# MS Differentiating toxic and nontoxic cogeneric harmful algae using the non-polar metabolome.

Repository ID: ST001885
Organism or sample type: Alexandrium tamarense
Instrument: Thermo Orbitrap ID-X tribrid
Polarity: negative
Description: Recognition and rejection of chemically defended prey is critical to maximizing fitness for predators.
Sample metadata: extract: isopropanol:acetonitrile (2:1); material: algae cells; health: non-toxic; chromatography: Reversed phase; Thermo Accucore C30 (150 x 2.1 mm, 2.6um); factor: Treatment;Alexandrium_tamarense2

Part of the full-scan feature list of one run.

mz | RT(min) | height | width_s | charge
336.859 | 0.05 | 3.5e5 | 4 | -
215.869 | 0.12 | 2.0e5 | 8 | -
207.837 | 0.12 | 1.8e5 | 13 | -
205.840 | 0.14 | 1.8e5 | 13 | -
173.926 | 0.16 | 1.7e5 | 34 | -
170.833 | 0.29 | 2.0e5 | 28 | 1
212.911 | 0.65 | 1.8e5 | 16 | -
219.846 | 0.67 | 2.3e5 | 2 | -
163.897 | 0.67 | 2.1e5 | 16 | -
207.837 | 0.68 | 9.3e5 | 2 | -
205.840 | 0.68 | 8.7e5 | 2 | -
193.816 | 0.68 | 7.8e5 | 2 | -
255.823 | 0.68 | 5.6e5 | 2 | -
257.820 | 0.68 | 5.4e5 | 2 | -
165.837 | 0.68 | 4.2e5 | 3 | -
157.863 | 0.68 | 4.0e5 | 2 | -
209.834 | 0.68 | 2.9e5 | 2 | -
154.869 | 0.68 | 2.8e5 | 2 | -
231.885 | 0.68 | 2.6e5 | 2 | -
275.825 | 0.68 | 2.6e5 | 2 | -
273.828 | 0.68 | 2.4e5 | 2 | -
156.866 | 0.68 | 2.1e5 | 2 | -
259.817 | 0.68 | 1.9e5 | 2 | -
158.847 | 0.69 | 2.6e5 | 4 | -
327.120 | 0.70 | 4.5e5 | 4 | -
320.888 | 0.71 | 4.9e5 | 2 | -
283.130 | 0.71 | 4.7e5 | 10 | -
215.033 | 0.71 | 3.7e5 | 7 | -
516.084 | 0.71 | 2.2e5 | 7 | -
294.953 | 0.71 | 1.6e5 | 3 | -
206.908 | 0.72 | 3.1e5 | 7 | -
310.070 | 0.72 | 3.1e5 | 7 | -
216.981 | 0.72 | 2.9e5 | 7 | -
284.925 | 0.72 | 2.1e5 | 6 | -
330.917 | 0.73 | 7.8e5 | 6 | -
713.474 | 0.73 | 7.7e5 | 10 | 1
340.946 | 0.73 | 4.8e5 | 7 | -
501.921 | 0.73 | 2.9e5 | 7 | -
232.998 | 0.73 | 2.8e5 | 7 | -
275.958 | 0.73 | 2.6e5 | 7 | -
217.938 | 0.73 | 2.0e5 | 4 | -
456.925 | 0.73 | 1.7e5 | 5 | -
492.889 | 0.74 | 7.4e5 | 6 | 1
380.905 | 0.74 | 5.4e5 | 6 | -
436.867 | 0.74 | 3.1e5 | 4 | -
584.813 | 0.74 | 2.7e5 | 4 | -
324.883 | 0.74 | 2.1e5 | 5 | -
464.799 | 0.74 | 2.1e5 | 4 | -
296.851 | 0.74 | 1.8e5 | 4 | -
597.840 | 0.74 | 1.7e5 | 4 | -
604.871 | 0.74 | 1.7e5 | 5 | -
426.838 | 0.74 | 1.7e5 | 3 | -
482.860 | 0.75 | 8.3e5 | 5 | 1
320.889 | 0.75 | 7.3e5 | 4 | 1
358.850 | 0.75 | 6.5e5 | 4 | 1
444.898 | 0.75 | 5.8e5 | 6 | 1
279.921 | 0.75 | 5.6e5 | 5 | 1
356.852 | 0.75 | 5.4e5 | 5 | 1
332.915 | 0.75 | 4.8e5 | 6 | -
218.934 | 0.75 | 4.1e5 | 6 | -
348.821 | 0.75 | 3.3e5 | 3 | -
454.927 | 0.75 | 3.0e5 | 6 | -
587.811 | 0.75 | 2.7e5 | 4 | -
475.829 | 0.75 | 2.7e5 | 4 | -
208.906 | 0.75 | 2.5e5 | 6 | -
462.802 | 0.75 | 2.5e5 | 4 | -
298.849 | 0.75 | 2.2e5 | 4 | -
271.889 | 0.75 | 2.1e5 | 4 | -
460.805 | 0.75 | 1.8e5 | 3 | -
589.809 | 0.75 | 1.8e5 | 3 | -
336.949 | 0.75 | 1.7e5 | 6 | -
266.925 | 0.76 | 8.5e5 | 7 | -
472.831 | 0.76 | 7.4e5 | 4 | 1
480.863 | 0.76 | 7.3e5 | 5 | -
226.966 | 0.76 | 6.9e5 | 8 | -
248.865 | 0.76 | 6.3e5 | 4 | -
470.834 | 0.76 | 4.7e5 | 5 | 1
310.860 | 0.76 | 4.3e5 | 5 | -
312.857 | 0.76 | 4.2e5 | 6 | 1
481.864 | 0.76 | 4.1e5 | 5 | -
434.869 | 0.76 | 3.0e5 | 4 | -
233.845 | 0.76 | 2.8e5 | 4 | -
214.937 | 0.76 | 2.5e5 | 5 | -
238.835 | 0.76 | 2.3e5 | 4 | -
316.891 | 0.76 | 2.2e5 | 4 | -
449.082 | 0.76 | 2.2e5 | 6 | -
318.889 | 0.76 | 2.1e5 | 4 | -
269.892 | 0.76 | 2.0e5 | 4 | -
455.928 | 0.76 | 2.0e5 | 5 | -
558.878 | 0.76 | 2.0e5 | 6 | -
474.036 | 0.76 | 1.9e5 | 7 | -
154.970 | 0.76 | 1.9e5 | 4 | -
302.828 | 0.76 | 1.8e5 | 3 | -
224.812 | 0.76 | 1.8e5 | 4 | -
350.818 | 0.76 | 1.8e5 | 4 | -
288.820 | 0.76 | 1.7e5 | 4 | -
560.875 | 0.76 | 1.7e5 | 4 | -
182.930 | 0.76 | 1.6e5 | 6 | -
216.937 | 0.77 | 1.2e6 | 7 | -
232.844 | 0.77 | 8.9e5 | 4 | -
490.892 | 0.77 | 8.9e5 | 6 | 1
157.908 | 0.77 | 3.9e5 | 7 | -
212.940 | 0.77 | 3.3e5 | 4 | -
586.810 | 0.77 | 3.1e5 | 5 | -
596.839 | 0.77 | 2.8e5 | 6 | -
328.917 | 0.77 | 2.6e5 | 5 | -
594.842 | 0.77 | 2.4e5 | 4 | -
588.808 | 0.77 | 2.3e5 | 4 | -
606.869 | 0.77 | 1.9e5 | 4 | -
331.918 | 0.77 | 1.9e5 | 5 | -
269.044 | 0.77 | 1.7e5 | 6 | -
155.911 | 0.78 | 5.7e5 | 7 | -
222.969 | 0.78 | 3.7e5 | 7 | -
326.920 | 0.78 | 3.3e5 | 6 | -
163.002 | 0.78 | 1.8e5 | 4 | -
485.858 | 0.78 | 1.6e5 | 4 | -
323.090 | 0.79 | 1.1e6 | 8 | -
337.106 | 0.79 | 1.0e6 | 12 | -
500.921 | 0.79 | 5.5e5 | 8 | -
295.095 | 0.79 | 4.9e5 | 8 | -
321.075 | 0.79 | 4.6e5 | 8 | -
243.099 | 0.79 | 4.4e5 | 9 | -
457.170 | 0.79 | 4.0e5 | 3 | -
363.085 | 0.79 | 3.3e5 | 8 | -
339.103 | 0.79 | 3.2e5 | 7 | -
502.918 | 0.79 | 3.1e5 | 7 | -
311.090 | 0.79 | 3.1e5 | 3 | -
337.087 | 0.79 | 2.6e5 | 4 | -
335.108 | 0.79 | 2.3e5 | 4 | -
349.106 | 0.80 | 1.3e6 | 9 | -
457.133 | 0.80 | 1.2e6 | 4 | -
427.122 | 0.80 | 1.2e6 | 4 | -
471.149 | 0.80 | 1.1e6 | 4 | -
401.107 | 0.80 | 8.3e5 | 4 | -
421.127 | 0.80 | 8.1e5 | 11 | -
415.122 | 0.80 | 7.6e5 | 5 | -
487.180 | 0.80 | 7.5e5 | 2 | -
367.116 | 0.80 | 6.8e5 | 10 | -
443.118 | 0.80 | 6.6e5 | 4 | -
377.101 | 0.80 | 6.5e5 | 9 | -
413.107 | 0.80 | 6.2e5 | 4 | -
501.160 | 0.80 | 6.1e5 | 5 | -
305.080 | 0.80 | 5.8e5 | 10 | -
513.160 | 0.80 | 5.6e5 | 4 | -
445.133 | 0.80 | 5.3e5 | 3 | -
409.127 | 0.80 | 5.2e5 | 10 | -
399.127 | 0.80 | 5.2e5 | 3 | -
387.091 | 0.80 | 4.7e5 | 3 | -
309.111 | 0.80 | 4.6e5 | 8 | -
173.030 | 0.80 | 4.6e5 | 7 | -
453.138 | 0.80 | 4.6e5 | 3 | -
405.057 | 0.80 | 4.5e5 | 3 | -
425.107 | 0.80 | 4.3e5 | 2 | -
333.075 | 0.80 | 4.3e5 | 4 | -
383.096 | 0.80 | 4.2e5 | 5 | -
455.118 | 0.80 | 4.2e5 | 3 | -
411.091 | 0.80 | 4.1e5 | 3 | -
441.102 | 0.80 | 4.1e5 | 3 | -
451.138 | 0.80 | 4.0e5 | 9 | -
429.102 | 0.80 | 3.9e5 | 3 | -
329.038 | 0.80 | 3.7e5 | 5 | -
487.144 | 0.80 | 3.5e5 | 4 | -
325.087 | 0.80 | 3.5e5 | 7 | -
226.979 | 0.80 | 3.4e5 | 2 | -
373.111 | 0.80 | 2.7e5 | 3 | -
419.112 | 0.80 | 2.5e5 | 6 | -
425.176 | 0.80 | 2.3e5 | 2 | -
353.101 | 0.80 | 2.2e5 | 4 | -
485.165 | 0.81 | 1.3e6 | 6 | -
361.106 | 0.81 | 7.3e5 | 8 | -
335.090 | 0.81 | 6.8e5 | 10 | -
367.153 | 0.81 | 6.3e5 | 8 | -
439.123 | 0.81 | 5.8e5 | 4 | -
499.144 | 0.81 | 5.6e5 | 5 | -
469.133 | 0.81 | 5.2e5 | 5 | -
279.101 | 0.81 | 5.1e5 | 6 | -
351.139 | 0.81 | 5.0e5 | 5 | -
473.165 | 0.81 | 4.9e5 | 3 | -
327.041 | 0.81 | 4.8e5 | 7 | -
527.176 | 0.81 | 4.3e5 | 6 | -
273.963 | 0.81 | 4.3e5 | 8 | -
399.091 | 0.81 | 4.2e5 | 3 | -
361.142 | 0.81 | 3.7e5 | 4 | -
413.143 | 0.81 | 3.7e5 | 4 | -
459.149 | 0.81 | 3.6e5 | 4 | -
427.159 | 0.81 | 3.1e5 | 4 | -
485.129 | 0.81 | 2.7e5 | 3 | -
343.139 | 0.82 | 1.3e6 | 8 | -
377.137 | 0.82 | 1.3e6 | 8 | -
423.143 | 0.82 | 1.1e6 | 8 | -
159.979 | 0.82 | 9.8e5 | 13 | -
313.129 | 0.82 | 9.4e5 | 7 | -
499.181 | 0.82 | 8.9e5 | 7 | -
381.132 | 0.82 | 8.3e5 | 12 | -
455.154 | 0.82 | 7.4e5 | 5 | -
333.111 | 0.82 | 6.8e5 | 9 | -
353.137 | 0.82 | 6.6e5 | 9 | -
329.124 | 0.82 | 6.1e5 | 7 | -
461.159 | 0.82 | 6.0e5 | 8 | -
497.165 | 0.82 | 6.0e5 | 6 | -
359.134 | 0.82 | 5.9e5 | 8 | -
371.135 | 0.82 | 5.6e5 | 7 | -
475.175 | 0.82 | 5.5e5 | 9 | -
279.064 | 0.82 | 4.4e5 | 8 | -
511.181 | 0.82 | 4.1e5 | 4 | -
403.117 | 0.82 | 4.0e5 | 7 | -
281.103 | 0.82 | 3.8e5 | 5 | -
527.213 | 0.82 | 3.6e5 | 4 | -
309.075 | 0.82 | 3.4e5 | 6 | -
361.150 | 0.83 | 1.2e6 | 8 | -
273.135 | 0.83 | 1.2e6 | 8 | -
419.148 | 0.83 | 1.2e6 | 8 | -
457.208 | 0.83 | 1.1e6 | 9 | -
325.129 | 0.83 | 1.1e6 | 8 | -
419.192 | 0.83 | 1.1e6 | 8 | -
373.150 | 0.83 | 1.1e6 | 8 | -
331.140 | 0.83 | 1.1e6 | 8 | -
365.101 | 0.83 | 9.8e5 | 12 | -
435.143 | 0.83 | 9.6e5 | 8 | 1
301.129 | 0.83 | 9.3e5 | 7 | -
317.160 | 0.83 | 9.3e5 | 8 | -
253.109 | 0.83 | 9.1e5 | 7 | -
339.145 | 0.83 | 9.1e5 | 8 | -
391.116 | 0.83 | 9.0e5 | 8 | -
493.185 | 0.83 | 8.5e5 | 8 | -
287.114 | 0.83 | 8.5e5 | 9 | -
461.203 | 0.83 | 8.2e5 | 8 | -
395.166 | 0.83 | 8.0e5 | 8 | -
411.179 | 0.83 | 7.6e5 | 7 | -
483.149 | 0.83 | 7.3e5 | 6 | -
375.121 | 0.83 | 7.0e5 | 9 | -
499.219 | 0.83 | 7.0e5 | 8 | -
299.114 | 0.83 | 6.8e5 | 7 | -
347.126 | 0.83 | 6.8e5 | 9 | -
363.158 | 0.83 | 6.6e5 | 9 | -
215.093 | 0.83 | 6.5e5 | 8 | -
471.186 | 0.83 | 6.0e5 | 7 | -
365.118 | 0.83 | 6.0e5 | 10 | -
355.072 | 0.83 | 6.0e5 | 7 | -
341.124 | 0.83 | 5.9e5 | 7 | -
213.113 | 0.83 | 5.8e5 | 4 | -
447.143 | 0.83 | 5.8e5 | 7 | -
547.241 | 0.83 | 5.5e5 | 7 | -
515.176 | 0.83 | 5.5e5 | 5 | -
491.170 | 0.83 | 5.4e5 | 7 | -
337.142 | 0.83 | 5.3e5 | 6 | -
529.192 | 0.83 | 5.3e5 | 4 | -
347.090 | 0.83 | 5.2e5 | 7 | -
433.089 | 0.83 | 4.9e5 | 4 | -
273.099 | 0.83 | 4.8e5 | 4 | -
541.192 | 0.83 | 4.7e5 | 4 | -
407.129 | 0.83 | 4.6e5 | 7 | -
285.098 | 0.83 | 4.5e5 | 7 | -
255.088 | 0.83 | 4.3e5 | 8 | -
465.172 | 0.83 | 4.2e5 | 6 | -
555.205 | 0.83 | 4.0e5 | 4 | -
389.145 | 0.83 | 4.0e5 | 4 | -
297.098 | 0.83 | 3.9e5 | 6 | -
351.085 | 0.83 | 3.9e5 | 8 | -
357.155 | 0.84 | 1.3e6 | 8 | -
335.127 | 0.84 | 1.2e6 | 9 | -
407.184 | 0.84 | 1.2e6 | 8 | -
399.166 | 0.84 | 1.1e6 | 8 | -
477.190 | 0.84 | 1.1e6 | 7 | -
433.164 | 0.84 | 1.1e6 | 7 | -
369.155 | 0.84 | 9.7e5 | 8 | -
375.166 | 0.84 | 9.3e5 | 8 | -
443.193 | 0.84 | 9.3e5 | 8 | -
487.219 | 0.84 | 9.2e5 | 9 | -
489.235 | 0.84 | 9.0e5 | 9 | -
437.195 | 0.84 | 9.0e5 | 7 | -
479.170 | 0.84 | 8.6e5 | 9 | -
433.208 | 0.84 | 7.6e5 | 8 | -
723.503 | 0.84 | 7.6e5 | 7 | -
455.193 | 0.84 | 7.3e5 | 8 | -
389.137 | 0.84 | 7.2e5 | 9 | -
241.108 | 0.84 | 6.8e5 | 8 | -
477.154 | 0.84 | 6.6e5 | 6 | -
425.159 | 0.84 | 6.4e5 | 8 | -
415.161 | 0.84 | 6.2e5 | 7 | -
475.211 | 0.84 | 5.8e5 | 7 | -
503.214 | 0.84 | 5.5e5 | 5 | -
505.186 | 0.84 | 5.4e5 | 10 | -
375.158 | 0.84 | 5.3e5 | 7 | -
407.112 | 0.84 | 5.2e5 | 8 | -
563.226 | 0.84 | 5.1e5 | 8 | -
404.201 | 0.84 | 4.9e5 | 3 | -
391.197 | 0.84 | 4.8e5 | 7 | -
445.164 | 0.84 | 4.7e5 | 6 | -
489.191 | 0.84 | 4.6e5 | 8 | -
311.114 | 0.84 | 4.6e5 | 6 | -
199.098 | 0.84 | 4.6e5 | 8 | -
417.169 | 0.84 | 4.5e5 | 9 | -
379.134 | 0.84 | 4.5e5 | 7 | -
364.125 | 0.84 | 4.1e5 | 4 | -
409.181 | 0.84 | 4.1e5 | 6 | -
491.251 | 0.84 | 3.9e5 | 6 | -
381.155 | 0.84 | 3.6e5 | 5 | -
505.230 | 0.84 | 3.4e5 | 7 | -
425.140 | 0.84 | 3.2e5 | 4 | -
501.197 | 0.84 | 3.0e5 | 4 | -
547.197 | 0.84 | 2.9e5 | 4 | -
327.145 | 0.85 | 1.2e6 | 7 | -
479.206 | 0.85 | 1.2e6 | 8 | -
387.166 | 0.85 | 1.2e6 | 8 | -
451.175 | 0.85 | 1.1e6 | 8 | 1
389.182 | 0.85 | 1.0e6 | 8 | -
423.179 | 0.85 | 1.0e6 | 9 | -
523.233 | 0.85 | 8.9e5 | 7 | -
491.206 | 0.85 | 8.3e5 | 7 | -
505.222 | 0.85 | 7.8e5 | 7 | -
495.201 | 0.85 | 7.7e5 | 7 | -
193.816 | 0.85 | 7.6e5 | 7 | -
513.235 | 0.85 | 7.6e5 | 9 | -
527.251 | 0.85 | 7.2e5 | 13 | -
529.230 | 0.85 | 7.2e5 | 8 | -
535.233 | 0.85 | 6.9e5 | 7 | -
453.190 | 0.85 | 6.8e5 | 7 | -
155.865 | 0.85 | 6.0e5 | 6 | -
403.153 | 0.85 | 5.9e5 | 7 | -
643.398 | 0.85 | 5.6e5 | 3 | -
533.217 | 0.85 | 5.0e5 | 8 | -
173.435 | 0.85 | 4.8e5 | 10 | -
431.148 | 0.85 | 4.5e5 | 7 | -
229.108 | 0.85 | 4.4e5 | 7 | -
547.233 | 0.85 | 4.4e5 | 9 | -
381.150 | 0.85 | 4.2e5 | 7 | -
689.404 | 0.85 | 4.2e5 | 7 | -
555.244 | 0.85 | 4.1e5 | 9 | -
541.230 | 0.85 | 4.0e5 | 8 | -
491.214 | 0.85 | 4.0e5 | 6 | -
581.237 | 0.85 | 3.8e5 | 4 | -
502.238 | 0.85 | 3.4e5 | 4 | -
405.169 | 0.86 | 1.1e6 | 9 | -
449.159 | 0.86 | 1.1e6 | 8 | -
475.219 | 0.86 | 1.1e6 | 9 | -
451.211 | 0.86 | 1.0e6 | 7 | -
447.180 | 0.86 | 1.0e6 | 8 | -
467.206 | 0.86 | 9.1e5 | 9 | -
411.203 | 0.86 | 9.0e5 | 12 | -
429.177 | 0.86 | 8.9e5 | 8 | -
473.204 | 0.86 | 8.8e5 | 10 | -
507.201 | 0.86 | 8.8e5 | 7 | -
463.211 | 0.86 | 7.8e5 | 9 | -
439.174 | 0.86 | 7.5e5 | 9 | -
421.200 | 0.86 | 7.4e5 | 8 | -
587.270 | 0.86 | 7.2e5 | 9 | -
461.195 | 0.86 | 7.0e5 | 9 | -
565.242 | 0.86 | 6.3e5 | 7 | -
549.212 | 0.86 | 5.7e5 | 9 | -
357.069 | 0.86 | 5.5e5 | 5 | -
613.286 | 0.86 | 5.4e5 | 10 | -
467.170 | 0.86 | 5.4e5 | 7 | -
543.207 | 0.86 | 5.3e5 | 7 | -
577.242 | 0.86 | 5.3e5 | 8 | -
459.188 | 0.86 | 5.2e5 | 7 | -
503.206 | 0.86 | 5.0e5 | 7 | -
269.104 | 0.86 | 4.9e5 | 8 | -
361.186 | 0.86 | 4.6e5 | 8 | -
421.145 | 0.86 | 4.5e5 | 5 | -
523.196 | 0.86 | 4.4e5 | 6 | -
303.145 | 0.86 | 4.4e5 | 5 | -
417.132 | 0.86 | 4.3e5 | 6 | -
409.187 | 0.86 | 4.3e5 | 10 | -
439.156 | 0.86 | 4.0e5 | 7 | -
521.181 | 0.86 | 3.7e5 | 7 | -
435.161 | 0.86 | 3.3e5 | 6 | -
341.160 | 0.87 | 1.1e6 | 8 | -
417.213 | 0.87 | 1.1e6 | 9 | -
285.135 | 0.87 | 1.1e6 | 7 | -
331.176 | 0.87 | 1.0e6 | 8 | -
297.134 | 0.87 | 9.2e5 | 8 | -
201.113 | 0.87 | 9.2e5 | 7 | -
353.160 | 0.87 | 8.0e5 | 8 | -
433.200 | 0.87 | 7.5e5 | 8 | -
543.246 | 0.87 | 7.4e5 | 9 | -
469.209 | 0.87 | 7.0e5 | 8 | -
395.184 | 0.87 | 6.7e5 | 7 | -
541.267 | 0.87 | 6.5e5 | 9 | -
259.119 | 0.87 | 6.4e5 | 8 | -
355.140 | 0.87 | 6.3e5 | 8 | -
537.212 | 0.87 | 6.3e5 | 8 | -
535.196 | 0.87 | 6.2e5 | 9 | -
255.124 | 0.87 | 6.2e5 | 8 | -
477.227 | 0.87 | 6.1e5 | 8 | -
315.108 | 0.87 | 6.0e5 | 6 | -
411.166 | 0.87 | 6.0e5 | 9 | -
405.213 | 0.87 | 6.0e5 | 8 | -
403.161 | 0.87 | 5.8e5 | 7 | -
601.286 | 0.87 | 5.5e5 | 11 | -
453.213 | 0.87 | 5.5e5 | 9 | -
403.234 | 0.87 | 5.5e5 | 10 | -
481.222 | 0.87 | 4.9e5 | 7 | -
267.124 | 0.87 | 4.7e5 | 8 | -
185.082 | 0.87 | 4.6e5 | 8 | -
227.093 | 0.87 | 4.5e5 | 7 | -
643.297 | 0.87 | 4.4e5 | 12 | -
593.273 | 0.87 | 4.3e5 | 3 | -
569.260 | 0.87 | 4.2e5 | 12 | -
379.189 | 0.87 | 4.1e5 | 6 | -
